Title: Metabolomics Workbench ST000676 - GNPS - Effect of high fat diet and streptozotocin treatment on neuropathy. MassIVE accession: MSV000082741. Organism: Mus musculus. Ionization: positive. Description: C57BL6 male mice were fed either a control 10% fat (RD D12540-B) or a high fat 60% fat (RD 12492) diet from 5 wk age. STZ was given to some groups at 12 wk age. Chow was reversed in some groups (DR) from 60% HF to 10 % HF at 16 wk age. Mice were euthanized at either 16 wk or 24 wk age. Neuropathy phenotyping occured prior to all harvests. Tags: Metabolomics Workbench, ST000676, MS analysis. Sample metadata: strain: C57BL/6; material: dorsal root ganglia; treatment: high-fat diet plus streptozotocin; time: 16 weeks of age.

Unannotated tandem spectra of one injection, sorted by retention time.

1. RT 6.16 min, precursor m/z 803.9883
(184.073 32) / (266.255 4)
(413.260 19) / (604.525 29)
(604.547 15) / (617.539 9)
(617.556 12) / (618.555 100)
(619.535 12) / (621.469 17)
(621.489 6) / (662.523 5)
(718.579 5) / (744.532 5)
(745.455 8) / (745.494 17)
(782.565 17) / (782.605 4)
(783.563 25) / (784.589 8)
(786.539 4)

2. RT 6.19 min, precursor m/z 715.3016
(313.271 7) / (573.498 18)
(574.486 100) / (600.506 32)
(698.479 11)

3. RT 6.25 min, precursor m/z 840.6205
(184.073 8) / (563.539 4)
(655.561 17) / (699.532 100)
(760.629 4) / (782.567 82)

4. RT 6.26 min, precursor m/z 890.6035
(184.072 9) / (613.551 96)
(630.556 9) / (705.581 18)
(832.582 100) / (873.587 37)
(890.609 44)

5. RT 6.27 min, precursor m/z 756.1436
(184.071 68) / (341.312 11)
(545.140 4) / (558.545 9)
(573.477 5) / (576.555 10)
(576.567 15) / (615.553 4)
(627.534 100) / (732.551 8)
(738.617 36) / (739.547 7)
(754.497 5)

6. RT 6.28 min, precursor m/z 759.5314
(125.000 7) / (184.073 100)
(185.076 42) / (757.145 14)

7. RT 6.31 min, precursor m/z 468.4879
(59.063 18) / (284.295 5)
(410.436 72) / (412.353 7)
(433.424 4) / (451.444 9)
(468.492 100)

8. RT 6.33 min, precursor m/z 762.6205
(184.072 100) / (185.076 14)
(186.077 14) / (577.517 99)
(600.551 6) / (621.489 11)
(621.549 9) / (719.462 4)

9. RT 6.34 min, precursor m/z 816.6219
(184.073 13) / (631.559 43)
(675.532 11) / (758.569 100)

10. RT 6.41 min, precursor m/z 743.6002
(184.073 20) / (600.502 4)
(601.513 6) / (602.518 48)
(628.540 7) / (743.595 100)

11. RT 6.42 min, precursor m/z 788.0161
(184.073 87) / (185.076 38)
(186.078 30) / (187.077 7)
(603.534 100) / (745.492 6)
(785.052 8)

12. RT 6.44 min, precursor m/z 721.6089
(184.073 15) / (285.242 31)
(286.245 25) / (313.273 34)
(314.277 30) / (340.393 4)
(354.372 6) / (523.470 22)
(524.475 100) / (541.482 6)
(542.484 27)

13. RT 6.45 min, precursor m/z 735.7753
(184.073 75) / (185.077 21)
(186.077 12) / (340.395 10)
(368.387 100) / (735.771 22)

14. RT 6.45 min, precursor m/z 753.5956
(570.520 50) / (581.543 7)
(627.541 5) / (694.511 100)
(735.585 8)

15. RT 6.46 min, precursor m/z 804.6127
(184.073 15) / (605.547 100)
(746.562 65)

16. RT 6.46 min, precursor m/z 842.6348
(184.072 11) / (657.568 12)
(784.581 100) / (842.622 31)

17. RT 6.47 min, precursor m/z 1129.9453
(340.392 19) / (605.548 24)
(649.501 1) / (649.533 1)
(718.595 1) / (789.615 1)
(790.533 7) / (790.566 16)
(1129.941 100)

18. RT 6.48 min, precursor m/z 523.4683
(71.085 1) / (95.089 1)
(109.109 1) / (505.521 3)
(523.470 100)

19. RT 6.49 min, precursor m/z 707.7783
(184.075 30) / (185.076 8)
(340.394 100) / (354.374 6)
(592.544 4) / (707.774 13)

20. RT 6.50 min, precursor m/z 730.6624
(184.073 11) / (340.393 100)
(730.669 26)

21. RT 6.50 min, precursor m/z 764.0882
(184.076 16) / (327.284 4)
(340.387 9) / (340.408 6)
(341.400 5) / (410.478 6)
(424.439 7) / (424.459 5)
(578.528 10) / (579.534 100)
(601.529 5) / (623.507 95)
(721.467 8)

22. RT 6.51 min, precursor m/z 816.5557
(184.072 6) / (631.563 50)
(675.532 67) / (758.574 4)
(816.565 100)

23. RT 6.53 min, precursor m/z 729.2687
(184.073 35) / (253.272 5)
(264.267 14) / (265.264 5)
(265.280 12) / (284.292 9)
(285.243 7) / (339.300 10)
(340.282 19) / (391.275 18)
(536.536 7) / (547.534 17)
(548.526 38) / (548.555 17)
(549.475 8) / (549.530 56)
(549.560 19) / (566.548 33)
(567.553 100) / (603.523 16)
(603.562 8) / (711.588 24)

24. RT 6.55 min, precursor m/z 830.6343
(184.072 26) / (631.564 11)
(647.495 12) / (667.631 4)
(771.493 12) / (772.580 100)

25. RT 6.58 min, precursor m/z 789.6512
(184.074 4) / (603.527 11)
(604.537 100) / (605.549 20)
(731.607 11)

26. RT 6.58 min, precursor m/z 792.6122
(184.074 31) / (605.548 7)
(606.553 11) / (607.557 48)
(651.535 57) / (734.569 100)

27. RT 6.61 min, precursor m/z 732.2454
(184.073 100) / (185.075 10)
(591.531 6)

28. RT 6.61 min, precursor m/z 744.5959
(184.073 23) / (264.268 15)
(534.522 6) / (546.523 28)
(548.539 4) / (564.533 33)
(582.542 4) / (603.524 6)
(726.585 73) / (744.588 100)

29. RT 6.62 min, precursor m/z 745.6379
(184.073 32) / (185.075 5)
(264.268 11) / (265.271 8)
(535.525 6) / (546.523 6)
(547.526 29) / (564.532 7)
(565.536 34) / (727.588 100)

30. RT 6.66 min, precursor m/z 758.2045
(184.073 100) / (185.077 6)

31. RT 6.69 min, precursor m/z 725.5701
(203.180 5) / (266.283 4)
(361.273 67) / (362.277 100)
(364.260 55) / (365.263 47)
(484.284 6) / (485.284 9)
(583.507 4) / (584.511 56)
(707.514 7)

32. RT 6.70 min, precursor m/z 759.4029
(184.072 100) / (185.076 22)
(186.075 5) / (605.547 11)
(734.620 7)

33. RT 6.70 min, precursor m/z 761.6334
(86.097 5) / (125.000 11)
(184.072 100) / (184.856 7)
(184.961 6) / (185.074 42)
(496.339 4) / (497.340 6)
(759.159 24)

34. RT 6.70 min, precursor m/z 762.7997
(125.000 8) / (184.073 100)
(185.075 57) / (186.077 32)
(760.156 12)

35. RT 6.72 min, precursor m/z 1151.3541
(184.074 6) / (723.486 6)
(760.586 77) / (782.565 100)
(1151.358 44)

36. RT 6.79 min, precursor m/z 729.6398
(264.268 22) / (265.271 16)
(531.531 14) / (548.539 10)
(549.542 47) / (567.552 7)
(711.594 100)

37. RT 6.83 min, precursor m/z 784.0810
(146.987 9) / (184.073 100)
(185.081 7) / (578.503 4)
(578.526 8) / (599.492 8)
(600.500 28) / (627.547 22)
(724.488 34) / (725.482 5)
(725.517 5) / (762.570 5)

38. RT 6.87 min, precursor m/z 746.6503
(184.072 13) / (584.556 6)
(603.533 9) / (604.537 14)
(605.540 100)

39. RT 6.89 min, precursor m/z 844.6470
(184.073 11) / (659.594 14)
(703.563 20) / (786.598 100)

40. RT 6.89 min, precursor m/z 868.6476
(184.073 9) / (683.594 34)
(810.597 100)

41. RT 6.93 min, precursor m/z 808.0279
(146.983 11) / (184.073 100)
(340.396 8) / (383.430 8)
(603.530 14) / (610.566 17)
(625.488 7) / (625.511 74)
(628.583 44) / (628.615 5)
(651.532 7) / (652.539 14)
(720.599 8) / (749.489 40)
(749.524 44) / (749.568 62)
(749.608 37) / (786.591 23)
(786.637 20) / (787.596 18)
(790.637 20)

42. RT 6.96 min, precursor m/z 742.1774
(184.074 8) / (278.289 15)
(363.288 11) / (532.557 13)
(550.554 100) / (562.543 17)
(568.578 24) / (580.575 14)
(601.496 11) / (601.521 61)
(603.525 34) / (603.543 7)
(627.528 66) / (627.554 32)
(683.481 15) / (683.501 75)
(724.616 10) / (725.499 39)

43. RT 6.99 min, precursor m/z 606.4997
(203.169 6) / (285.238 16)
(307.217 7) / (307.231 6)
(337.278 6) / (339.292 100)
(361.271 6) / (571.436 8)
(571.465 15) / (571.483 5)
(588.529 10) / (588.563 18)

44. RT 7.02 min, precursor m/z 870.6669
(184.073 9) / (685.609 100)
(812.615 80)

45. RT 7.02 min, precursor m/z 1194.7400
(289.152 6) / (588.308 4)
(937.118 5) / (1050.173 5)
(1087.327 5) / (1087.671 6)
(1120.359 23) / (1120.692 31)
(1123.732 5) / (1139.366 5)
(1139.698 6) / (1173.262 8)
(1173.747 5) / (1177.707 7)
(1178.048 6) / (1183.385 77)
(1183.715 100) / (1184.062 8)
(1189.052 8) / (1189.400 10)

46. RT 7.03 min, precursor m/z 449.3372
(59.064 61) / (59.089 3)
(449.338 100)

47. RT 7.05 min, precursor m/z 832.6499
(184.072 14) / (774.600 100)

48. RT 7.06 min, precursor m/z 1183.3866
(289.156 8) / (614.336 6)
(802.409 5) / (887.573 7)
(937.100 17) / (993.659 11)
(1014.579 5) / (1050.189 11)
(1050.683 5) / (1087.336 9)
(1087.670 5) / (1120.361 34)
(1120.695 45) / (1121.014 5)
(1123.722 10) / (1124.213 5)
(1161.620 6) / (1173.260 20)
(1173.773 12) / (1177.711 10)
(1178.045 9) / (1183.382 100)

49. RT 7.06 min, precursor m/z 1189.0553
(289.148 7) / (614.351 4)
(937.105 5) / (1015.550 5)
(1050.191 5) / (1087.668 9)
(1120.360 30) / (1120.682 31)
(1123.737 5) / (1139.700 6)
(1173.257 6) / (1178.032 4)
(1178.054 5) / (1183.383 84)
(1183.717 100) / (1184.046 4)
(1189.065 9)

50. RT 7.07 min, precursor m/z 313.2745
(57.035 2) / (57.072 3)
(65.041 2) / (71.087 1)
(83.095 1) / (85.105 4)
(91.056 18) / (95.086 2)
(103.073 1) / (109.105 1)
(149.022 21) / (205.088 3)
(239.073 3) / (239.237 2)
(257.228 1) / (257.241 1)
(257.257 1) / (313.274 100)

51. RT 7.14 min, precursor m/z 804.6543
(184.072 11) / (703.541 4)
(746.603 100) / (804.653 34)

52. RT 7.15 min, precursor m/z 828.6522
(184.074 6) / (264.268 15)
(618.601 5) / (630.615 32)
(648.625 38) / (770.602 34)
(810.677 100)

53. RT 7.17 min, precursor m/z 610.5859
(59.063 8) / (252.267 8)
(264.268 38) / (562.552 9)
(574.553 31) / (592.565 100)
(610.583 77)

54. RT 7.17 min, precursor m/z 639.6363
(88.114 25) / (252.278 3)
(264.269 11) / (283.268 18)
(284.261 16) / (311.293 13)
(312.290 4) / (534.500 4)
(534.521 36) / (552.547 17)
(622.398 19) / (622.414 5)
(639.639 100)

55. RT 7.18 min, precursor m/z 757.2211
(184.075 9) / (264.266 45)
(265.271 53) / (266.276 35)
(479.335 9) / (564.557 26)
(574.535 21) / (575.566 39)
(576.558 100) / (576.591 16)
(577.546 26) / (577.569 52)
(587.519 17) / (588.540 36)
(588.561 18) / (593.574 24)
(594.582 43) / (595.565 16)
(595.613 13) / (615.543 32)
(616.538 22) / (616.567 12)

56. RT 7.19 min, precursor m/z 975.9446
(264.267 7) / (338.376 10)
(382.401 17) / (424.414 100)
(424.448 6) / (516.522 8)
(534.528 60) / (552.535 25)
(975.948 59)

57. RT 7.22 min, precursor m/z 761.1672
(184.073 100) / (185.076 15)

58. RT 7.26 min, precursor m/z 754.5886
(204.183 4) / (264.268 16)
(294.314 4) / (295.319 5)
(308.303 5) / (361.272 58)
(362.277 100) / (363.280 63)
(392.291 46) / (393.296 66)
(394.299 39) / (485.289 8)
(486.287 8) / (574.554 28)
(576.568 6) / (592.561 9)
(611.547 4) / (612.541 8)
(613.546 96) / (736.553 12)
(752.157 5)

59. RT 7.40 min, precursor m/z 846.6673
(184.074 7) / (661.611 100)
(788.614 66)

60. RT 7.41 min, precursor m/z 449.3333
(59.063 48) / (396.442 8)
(449.338 100)

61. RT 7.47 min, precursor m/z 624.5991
(59.063 11) / (250.250 4)
(252.272 4) / (264.265 25)
(548.550 6) / (576.561 3)
(576.587 3) / (588.566 16)
(606.578 66) / (624.603 100)

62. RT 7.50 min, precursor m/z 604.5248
(326.379 100) / (604.533 11)

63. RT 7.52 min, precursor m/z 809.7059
(262.254 7) / (263.257 4)
(264.269 11) / (265.272 8)
(611.595 16) / (628.603 9)
(629.605 49) / (647.616 7)
(791.658 100)
